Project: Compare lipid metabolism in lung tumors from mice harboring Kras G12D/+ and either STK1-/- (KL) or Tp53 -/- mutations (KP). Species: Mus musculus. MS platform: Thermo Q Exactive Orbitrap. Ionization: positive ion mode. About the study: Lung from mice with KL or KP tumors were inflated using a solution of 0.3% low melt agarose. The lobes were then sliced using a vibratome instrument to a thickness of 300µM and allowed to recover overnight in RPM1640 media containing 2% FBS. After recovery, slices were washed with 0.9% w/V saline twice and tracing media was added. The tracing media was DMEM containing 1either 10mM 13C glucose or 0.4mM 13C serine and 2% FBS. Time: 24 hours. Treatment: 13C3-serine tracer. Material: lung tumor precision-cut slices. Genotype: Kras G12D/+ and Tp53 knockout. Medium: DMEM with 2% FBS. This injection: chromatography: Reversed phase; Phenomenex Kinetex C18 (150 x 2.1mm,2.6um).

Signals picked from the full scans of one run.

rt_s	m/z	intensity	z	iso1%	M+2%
726	1532.106	1.5e6	-	-	-
727	739.428	1.3e6	-	-	-
728	1451.087	1.6e6	-	-	-
728	1411.091	1.6e6	-	-	-
729	1474.152	1.7e6	-	-	-
730	1506.149	3.9e6	1	90	-
730	610.184	1.5e6	-	-	-
730	1489.105	1.2e6	-	-	-
730	677.533	1.1e6	-	-	-
731	1496.050	2.7e6	1	98	-
731	794.626	2.5e6	-	-	-
731	1426.087	3.8e6	1	76	35
731	733.616	1.2e6	-	-	-
732	754.538	6.2e6	1	47	-
732	1438.122	2.4e6	1	123	77
732	1514.095	1.8e6	1	96	-
732	1533.149	1.8e6	-	-	-
732	551.504	1.5e6	-	-	-
732	1480.074	1.3e6	-	-	-
732	1490.098	4.7e6	1	126	-
732	1416.045	2.3e6	1	78	-
732	1535.164	2.1e6	-	-	-
733	816.590	3.3e6	1	61	-
733	1550.152	1.8e6	1	96	-
733	1456.075	1.0e6	1	132	-
733	583.509	5.7e6	1	51	15
733	730.538	3.1e6	1	50	-
733	1498.061	1.9e6	1	120	-
733	1506.090	1.6e6	1	94	-
733	1497.109	8.7e5	-	-	-
734	1479.157	6.2e6	1	49	-
734	758.626	4.8e6	-	-	-
734	1534.162	3.2e6	-	-	-
734	1536.172	2.8e6	1	64	-
734	1511.166	1.1e6	-	-	-
734	1434.091	7.2e6	1	91	40
734	1508.106	5.7e6	1	99	-
734	1492.111	4.5e6	-	-	-
734	571.579	4.4e6	1	37	-
734	862.672	1.3e6	-	-	-
734	823.605	1.0e6	-	-	-
734	738.543	7.2e5	-	-	-
735	553.569	4.8e6	1	41	-
735	746.510	4.6e6	1	54	-
735	1418.057	1.7e6	-	-	-
735	1467.158	1.5e6	-	-	-
735	1400.049	9.7e5	-	-	-
735	1512.172	1.9e6	1	77	-
735	669.335	1.4e6	-	-	-
735	559.509	1.3e6	-	-	-
736	1578.184	2.4e6	1	75	-
736	1453.079	2.2e6	-	-	-
736	822.602	2.0e6	-	-	-
736	547.528	1.1e6	-	-	-
736	705.591	9.8e5	-	-	-
736	1552.169	6.1e6	1	89	-
736	585.524	3.7e6	-	-	-
736	1534.121	3.0e6	1	94	-
736	1499.165	1.4e6	-	-	-
736	708.581	1.1e6	-	-	-
736	798.541	1.0e6	-	-	-
737	819.610	7.3e6	1	25	-
737	1427.067	2.8e6	1	67	47
737	546.525	1.8e6	-	-	-
737	1419.062	1.5e6	1	82	-
737	577.494	9.5e5	-	-	-
737	1442.059	5.3e6	1	89	-
737	1452.069	4.6e6	-	-	-
737	1466.060	1.2e6	1	68	-
738	1476.076	4.0e6	1	87	-
738	564.535	1.6e6	-	-	-
738	577.519	4.7e6	-	-	-
738	609.524	1.3e6	-	-	-
738	1474.120	1.1e6	-	-	-
738	730.619	9.9e5	-	-	-
739	714.619	3.6e6	1	59	-
739	1452.105	2.1e6	1	135	83
739	1436.068	1.5e6	1	102	68
739	704.578	1.1e6	-	-	-
739	557.497	8.4e5	-	-	-
739	1554.184	6.7e6	1	103	60
739	1468.075	3.4e6	1	84	-
739	1536.136	2.7e6	-	-	-
739	1561.143	2.1e6	-	-	-
739	1500.076	1.6e6	1	92	-
739	704.525	1.4e6	-	-	-
739	586.528	1.2e6	-	-	-
739	765.525	9.9e5	-	-	-
739	1421.075	7.0e5	-	-	-
740	1508.164	5.0e6	1	94	53
740	730.575	3.9e6	1	43	-
740	862.786	2.1e6	-	-	-
740	578.523	1.7e6	-	-	-
740	1482.148	2.5e6	1	114	54
740	824.770	1.2e6	-	-	-
740	820.739	7.3e5	-	-	-
741	521.457	4.1e6	1	44	-
741	688.528	2.8e6	1	38	-
741	556.494	2.2e6	-	-	-
741	780.554	1.8e6	-	-	-
741	690.508	8.1e5	-	-	-
741	910.633	8.1e5	-	-	-
741	737.636	7.0e5	-	-	-
741	818.570	6.6e5	-	-	-
741	870.755	7.9e6	1	61	24
741	861.669	5.3e6	1	65	25
741	905.819	3.3e6	1	28	-
741	1563.211	2.2e6	1	93	41
741	863.790	1.5e6	-	-	-
741	778.565	1.4e6	-	-	-
741	788.676	1.1e6	-	-	-
741	1498.120	1.1e6	1	68	-
741	957.811	8.7e5	-	-	-
742	1568.164	7.8e6	1	97	-
742	1552.128	3.6e6	1	119	-
742	680.526	2.3e6	1	41	-
742	1580.201	2.2e6	-	-	-
742	1558.122	1.5e6	1	126	-
742	1537.194	1.4e6	1	108	51
742	836.544	9.7e5	-	-	-
742	788.544	8.5e5	-	-	-
742	708.545	8.2e5	-	-	-
742	956.865	7.8e5	-	-	-
743	732.591	6.4e6	1	40	-
743	630.510	4.9e6	1	58	-
743	804.592	2.4e6	1	51	-
743	1626.147	2.0e6	1	90	57
743	690.544	1.7e6	1	35	-
743	1668.196	1.6e6	1	133	79
743	1542.091	1.6e6	1	122	92
743	827.781	1.5e6	1	63	-
743	1472.103	1.1e6	-	-	-
743	837.548	8.4e5	-	-	-
743	977.829	7.9e5	-	-	-
743	1603.193	6.8e5	-	-	-
743	904.815	7.4e6	-	-	-
743	798.601	4.1e6	1	49	16
743	856.582	2.7e6	1	51	-
743	1516.075	2.6e6	1	100	-
743	865.796	2.6e6	1	64	-
743	1584.099	2.1e6	1	116	100
743	1604.200	2.1e6	1	107	-
743	802.626	1.9e6	-	-	-
743	1538.149	1.5e6	-	-	-
743	1312.856	1.5e6	-	-	-
743	613.483	1.4e6	-	-	-
743	1628.201	1.3e6	1	127	-
743	800.559	1.3e6	1	73	-
743	1506.136	1.3e6	-	-	-
743	1586.152	1.2e6	1	89	-
743	1589.225	1.0e6	-	-	-
743	1510.082	1.0e6	1	101	-
743	928.816	9.6e5	-	-	-
744	651.535	2.6e6	1	64	-
744	814.535	2.3e6	1	76	-
744	956.807	1.4e6	-	-	-
744	1562.150	1.3e6	-	-	-
744	828.611	1.2e6	-	-	-
744	1541.133	9.9e5	-	-	-
744	611.540	9.6e5	-	-	-
744	777.620	8.3e5	-	-	-
744	534.525	1.3e6	-	-	-
744	782.605	1.2e6	-	-	-
745	832.583	5.6e6	1	49	-
745	1644.196	5.3e6	1	104	62
745	1526.114	2.6e6	1	138	-
745	1537.141	2.3e6	-	-	-
745	1504.126	2.1e6	-	-	-
745	1311.853	1.8e6	-	-	-
745	1581.205	1.8e6	-	-	-
745	1613.228	1.2e6	1	88	-
745	850.786	1.1e6	-	-	-
745	1593.169	1.1e6	-	-	-
745	776.617	1.0e6	-	-	-
745	552.536	7.9e5	-	-	-
745	1560.098	6.4e6	1	90	56
745	1602.147	5.1e6	1	128	71
745	1599.206	4.8e6	1	36	-
745	1558.175	3.2e6	1	121	45
745	1338.871	3.1e6	-	-	-
745	704.559	1.7e6	-	-	-
745	1563.156	1.7e6	-	-	-
745	1514.146	1.7e6	-	-	-
745	1521.109	1.4e6	1	68	-
746	1492.076	2.2e6	1	90	-
746	861.620	1.8e6	-	-	-
746	780.591	6.1e6	1	50	-
746	1494.090	4.1e6	1	69	-
746	1502.116	3.8e6	1	72	-
746	1444.113	2.2e6	1	58	-
746	1540.120	1.7e6	-	-	-
746	1488.175	1.3e6	1	88	-
747	1478.155	7.2e6	1	97	-
747	1467.158	4.5e6	-	-	-
747	1534.180	4.0e6	1	94	50
747	606.510	2.6e6	-	-	-
747	1516.128	2.1e6	1	81	-
747	790.576	1.7e6	-	-	-
747	790.537	4.7e6	1	58	-
747	860.617	1.6e6	-	-	-
